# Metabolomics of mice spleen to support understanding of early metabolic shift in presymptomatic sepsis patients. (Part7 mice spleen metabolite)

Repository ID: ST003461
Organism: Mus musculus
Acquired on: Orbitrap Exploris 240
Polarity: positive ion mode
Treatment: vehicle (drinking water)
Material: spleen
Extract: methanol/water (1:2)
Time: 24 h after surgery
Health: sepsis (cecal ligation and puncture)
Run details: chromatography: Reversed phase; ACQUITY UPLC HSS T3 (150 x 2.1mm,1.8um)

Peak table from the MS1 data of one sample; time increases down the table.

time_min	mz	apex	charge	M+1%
10.00	371.101	4.3e5	1	25
10.00	297.082	3.4e5	-	-
10.03	566.322	7.3e5	1	31
10.04	402.358	2.0e6	1	24
10.04	542.321	3.3e5	-	-
10.05	272.258	1.3e6	1	16
10.05	353.230	3.1e5	-	-
10.16	228.232	9.1e5	1	16
10.21	299.258	7.6e5	1	19
10.21	313.274	4.8e5	1	22
10.26	261.242	5.4e5	-	-
10.27	568.340	4.4e5	1	29
10.28	363.172	8.1e5	1	20
10.28	385.154	4.2e5	1	22
10.35	544.340	1.1e6	1	29
10.40	520.340	7.7e5	1	25
10.44	283.263	3.8e5	-	-
10.47	364.342	5.0e5	1	22
10.47	471.236	4.7e5	1	16
10.47	371.101	4.6e5	1	36
10.47	444.299	3.2e5	-	-
10.51	228.232	4.3e5	-	-
10.56	644.494	4.3e5	-	-
10.58	600.468	5.4e5	1	33
10.60	488.325	7.8e5	1	25
10.60	408.368	6.0e5	1	28
10.60	379.238	5.4e5	1	28
10.60	493.280	3.2e5	-	-
10.60	250.086	3.2e5	-	-
10.61	556.442	5.5e5	-	-
10.64	194.115	6.7e5	-	-
10.65	325.235	1.6e6	1	20
10.65	172.133	7.5e5	1	9
10.65	303.253	6.4e5	1	13
10.65	285.242	6.2e5	1	16
10.65	468.390	5.4e5	-	-
10.72	532.351	7.4e5	1	27
10.72	452.395	7.1e5	1	30
10.75	683.424	4.6e5	2	67
10.80	661.411	5.6e5	2	69
10.82	639.398	6.1e5	2	78
10.84	496.421	7.7e5	1	31
10.84	617.385	7.6e5	2	85
10.84	512.416	5.7e5	1	30
10.84	368.425	3.5e5	1	31
10.84	576.378	3.3e5	-	-
10.87	336.326	3.7e5	1	25
10.88	595.372	9.3e5	2	75
10.88	424.363	3.2e5	-	-
10.92	573.358	1.1e6	2	65
10.95	551.345	9.1e5	2	63
10.95	540.447	3.7e5	1	35
10.96	399.358	4.7e5	1	25
10.98	529.332	7.9e5	2	64
11.00	732.547	3.3e5	1	43
11.02	507.319	5.8e5	2	70
11.03	688.521	4.5e5	1	37
11.04	253.214	6.9e5	1	17
11.04	255.232	3.8e5	-	-
11.05	485.306	3.5e5	-	-
11.06	644.494	5.9e5	1	38
11.08	522.355	3.0e5	1	33
11.09	600.468	7.7e5	1	37
11.10	413.266	1.0e6	1	26
11.10	908.552	3.1e5	1	65
11.11	391.284	3.2e6	1	24
11.11	556.442	1.0e6	1	33
11.13	864.526	3.6e5	1	64
11.15	512.416	1.1e6	1	32
11.18	468.390	1.2e6	1	27
11.18	820.499	4.8e5	1	47
11.19	275.258	2.1e6	1	18
11.19	698.264	1.1e6	-	-
11.19	292.285	3.4e5	-	-
11.19	659.287	3.2e5	-	-
11.20	654.332	1.7e6	1	37
11.20	424.363	1.2e6	1	31
11.20	683.294	6.7e5	-	-
11.21	380.337	1.1e6	1	22
11.21	363.311	6.3e5	1	20
11.21	776.473	4.8e5	1	49
11.22	336.311	6.6e5	1	18
11.24	319.284	1.0e6	1	19
11.26	732.448	4.1e5	1	51
11.28	269.248	3.4e5	-	-
11.29	688.421	3.2e5	1	40
11.33	661.312	3.3e5	-	-
11.35	682.290	2.3e6	-	-
11.35	677.335	1.5e6	1	32
11.44	702.536	4.3e5	1	46
11.48	660.308	9.7e5	-	-
11.48	658.510	6.0e5	1	35
11.51	553.407	5.0e5	-	-
11.53	614.484	7.5e5	-	-
11.54	699.267	3.0e5	-	-
11.55	570.458	8.3e5	1	36
11.58	526.431	8.7e5	1	32
11.61	482.405	8.1e5	1	27
11.66	438.379	6.1e5	-	-
11.66	255.232	4.4e5	1	23
11.69	315.253	4.9e5	1	26
11.74	371.316	1.2e6	1	26
11.74	702.537	3.7e5	-	-
11.76	371.101	4.2e5	1	29
11.76	393.298	3.0e5	-	-
11.77	554.176	7.1e5	1	47
11.81	97.076	1.3e6	-	-
11.82	614.484	6.7e5	1	32
11.85	430.389	7.0e5	1	33
11.87	570.458	7.8e5	1	32
11.90	526.431	8.0e5	1	34
11.92	440.410	1.0e6	1	30
11.99	300.290	3.8e5	-	-
12.19	278.245	8.9e5	1	14
12.37	479.371	3.3e5	1	34
12.42	353.266	1.0e6	1	21
12.42	313.274	3.9e5	1	22
12.42	289.274	3.2e5	-	-
12.74	628.499	3.2e5	1	37
12.78	584.473	3.9e5	1	39
12.84	540.447	4.0e5	1	33
12.87	496.421	4.4e5	1	30
12.93	282.279	1.2e6	1	20
12.93	304.261	3.2e5	-	-
12.93	452.395	3.0e5	-	-
13.02	369.240	1.3e6	1	21
13.02	806.570	8.1e5	1	56
13.02	362.327	3.9e5	-	-
13.03	348.311	1.5e6	1	23
13.03	683.543	3.5e5	1	46
13.33	540.447	3.0e5	1	29
13.97	496.421	3.1e5	1	29
14.09	649.303	3.2e5	-	-
14.11	654.259	5.6e5	1	32
14.65	312.326	2.9e6	1	22
